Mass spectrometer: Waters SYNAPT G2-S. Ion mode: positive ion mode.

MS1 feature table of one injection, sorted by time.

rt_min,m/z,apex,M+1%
10.04,338.107,3.2e2,-
10.04,521.377,2.4e2,-
10.12,360.243,1.5e3,-
10.12,268.850,8.1e2,-
10.12,252.877,6.2e2,-
10.12,430.388,6.1e2,-
10.12,293.173,5.0e2,-
10.12,481.292,4.3e2,-
10.12,303.105,4.0e2,-
10.12,705.130,4.0e2,-
10.12,121.040,3.6e2,-
10.12,165.103,3.6e2,-
10.12,579.328,3.4e2,-
10.12,537.357,3.3e2,-
10.12,165.049,2.2e2,-
10.18,257.136,1.5e3,-
10.18,218.108,8.1e2,-
10.18,252.875,7.3e2,-
10.18,289.126,6.6e2,-
10.18,291.158,4.2e2,-
10.18,329.192,3.9e2,-
10.18,350.270,3.6e2,-
10.18,792.768,3.6e2,-
10.18,702.865,3.6e2,-
10.18,624.844,3.0e2,-
10.18,272.154,3.0e2,-
10.18,401.139,2.7e2,-
10.26,385.235,1.0e3,-
10.26,215.090,1.0e3,-
10.26,441.321,9.4e2,-
10.26,336.838,6.1e2,-
10.26,178.135,5.1e2,-
10.26,640.822,4.8e2,-
10.26,313.163,4.3e2,-
10.26,437.208,4.0e2,-
10.26,137.071,3.8e2,-
10.26,262.114,3.6e2,-
10.26,289.066,3.5e2,-
10.26,472.812,3.4e2,-
10.26,130.160,3.3e2,-
10.26,404.824,3.2e2,-
10.26,308.207,3.0e2,-
10.26,156.080,2.9e2,-
10.32,427.339,1.7e3,-
10.32,339.287,1.6e3,-
10.32,471.365,1.4e3,-
10.32,377.123,5.0e2,-
10.32,251.126,3.7e2,-
10.32,292.073,3.7e2,-
10.32,832.689,3.6e2,-
10.32,178.160,3.5e2,-
10.32,235.130,2.9e2,-
10.32,274.876,2.9e2,-
10.32,572.831,2.5e2,-
10.40,565.385,2.2e3,-
10.40,549.411,1.5e3,-
10.40,421.146,5.4e2,-
10.40,504.846,3.4e2,-
10.40,761.584,3.0e2,-
10.40,692.833,2.3e2,-
10.46,224.029,7.4e2,-
10.46,360.362,6.0e2,-
10.46,190.912,5.6e2,-
10.46,676.771,2.6e2,-
10.46,168.114,2.5e2,-
10.52,135.092,3.9e2,-
10.52,227.127,3.5e2,-
10.52,614.808,3.5e2,-
10.52,682.793,3.2e2,-
10.52,817.658,2.9e2,-
10.52,524.825,2.5e2,-
10.59,507.364,1.2e3,-
10.59,705.507,1.1e3,-
10.59,405.172,9.6e2,-
10.59,719.518,6.3e2,-
10.59,831.687,5.9e2,-
10.59,277.105,5.0e2,-
10.59,302.079,4.0e2,-
10.59,218.919,4.0e2,-
10.59,624.757,3.2e2,-
10.59,815.705,3.1e2,-
10.59,329.157,2.9e2,-
10.59,329.209,2.8e2,-
10.59,456.837,2.8e2,-
10.59,323.181,2.5e2,-
10.65,441.353,1.7e3,-
10.65,149.024,1.3e3,-
10.65,243.121,1.2e3,-
10.65,598.833,6.4e2,-
10.65,703.546,5.6e2,-
10.65,350.264,5.3e2,-
10.65,495.307,5.2e2,-
10.65,478.838,4.9e2,-
10.65,284.331,3.5e2,-
10.65,778.793,3.1e2,-
10.65,150.092,3.0e2,-
10.65,269.210,2.4e2,-
10.73,409.272,1.4e3,-
10.73,271.188,1.2e3,-
10.73,650.846,6.6e2,-
10.73,136.022,5.0e2,-
10.73,307.187,5.0e2,-
10.73,377.212,4.7e2,-
10.73,427.210,4.4e2,-
10.73,719.535,4.2e2,-
10.73,257.099,3.4e2,-
10.73,631.111,3.4e2,-
10.73,335.219,2.7e2,-
10.73,361.239,2.7e2,-
10.73,331.225,2.5e2,-
10.79,261.110,1.6e3,-
10.79,187.126,1.2e3,-
10.79,199.181,1.2e3,-
10.79,325.274,6.6e2,-
10.79,139.087,5.8e2,-
10.79,430.390,4.8e2,-
10.79,114.092,3.9e2,-
10.79,273.131,3.7e2,-
10.79,199.093,3.6e2,-
10.79,271.114,3.2e2,-
10.79,327.214,2.9e2,-
10.79,120.081,2.9e2,-
10.87,498.900,6.1e2,-
10.87,343.172,5.1e2,-
10.87,189.114,5.0e2,-
10.87,308.206,4.9e2,-
10.87,770.850,4.8e2,-
10.87,309.204,4.6e2,-
10.87,221.162,4.5e2,-
10.87,231.251,3.6e2,-
10.87,399.308,3.2e2,-
10.87,817.663,3.1e2,-
10.87,808.740,3.0e2,-
10.87,327.229,3.0e2,-
10.87,557.093,3.0e2,-
10.87,720.526,2.9e2,-
10.87,274.098,2.6e2,-
10.93,331.209,8.9e2,-
10.93,245.136,6.7e2,-
10.93,147.092,5.5e2,-
10.93,251.126,4.3e2,-
10.93,262.180,3.9e2,-
10.93,637.246,3.8e2,-
10.93,803.643,3.6e2,-
10.93,776.794,3.6e2,-
10.93,359.204,3.6e2,-
10.93,829.727,2.2e2,-
10.99,230.248,1.3e3,-
10.99,846.701,7.1e2,-
10.99,229.069,5.7e2,-
10.99,759.219,5.2e2,-
10.99,149.108,5.0e2,-
10.99,533.220,3.6e2,-
10.99,156.080,3.4e2,-
10.99,624.847,3.3e2,-
10.99,621.271,2.4e2,-
10.99,249.048,2.3e2,-
11.07,233.078,1.1e3,-
11.07,207.110,9.2e2,-
11.07,781.145,8.5e2,48
11.07,381.109,8.1e2,-
11.07,333.094,6.9e2,-
11.07,640.818,5.3e2,-
11.07,216.837,5.0e2,-
11.07,786.814,4.9e2,-
11.07,128.953,3.5e2,-
11.07,347.132,3.5e2,-
11.07,228.231,3.0e2,-
11.07,162.113,3.0e2,-
11.07,152.082,2.8e2,-
11.07,509.200,2.7e2,-
11.12,780.148,1.0e3,-
11.12,514.874,9.4e2,-
11.12,305.156,6.1e2,-
11.12,226.158,5.4e2,-
11.12,235.131,4.4e2,-
11.12,771.613,4.2e2,-
11.12,350.268,4.2e2,-
11.12,388.394,3.5e2,-
11.12,291.157,3.3e2,-
11.12,221.115,3.2e2,-
11.12,289.176,2.2e2,-
11.12,523.338,2.2e2,-
11.20,280.097,4.4e2,-
11.20,760.217,4.3e2,-
11.20,327.381,3.4e2,-
11.20,181.095,3.3e2,-
11.20,707.125,2.9e2,-
11.20,191.029,2.6e2,-
11.20,221.076,2.3e2,-
11.26,315.178,1.3e3,21
11.26,779.149,1.2e3,-
11.26,718.833,9.7e2,-
11.26,758.217,7.8e2,-
11.26,239.089,6.3e2,-
11.26,831.674,4.7e2,-
11.26,733.548,4.6e2,-
11.26,395.239,4.3e2,-
11.26,153.114,4.3e2,-
11.26,504.843,4.2e2,-
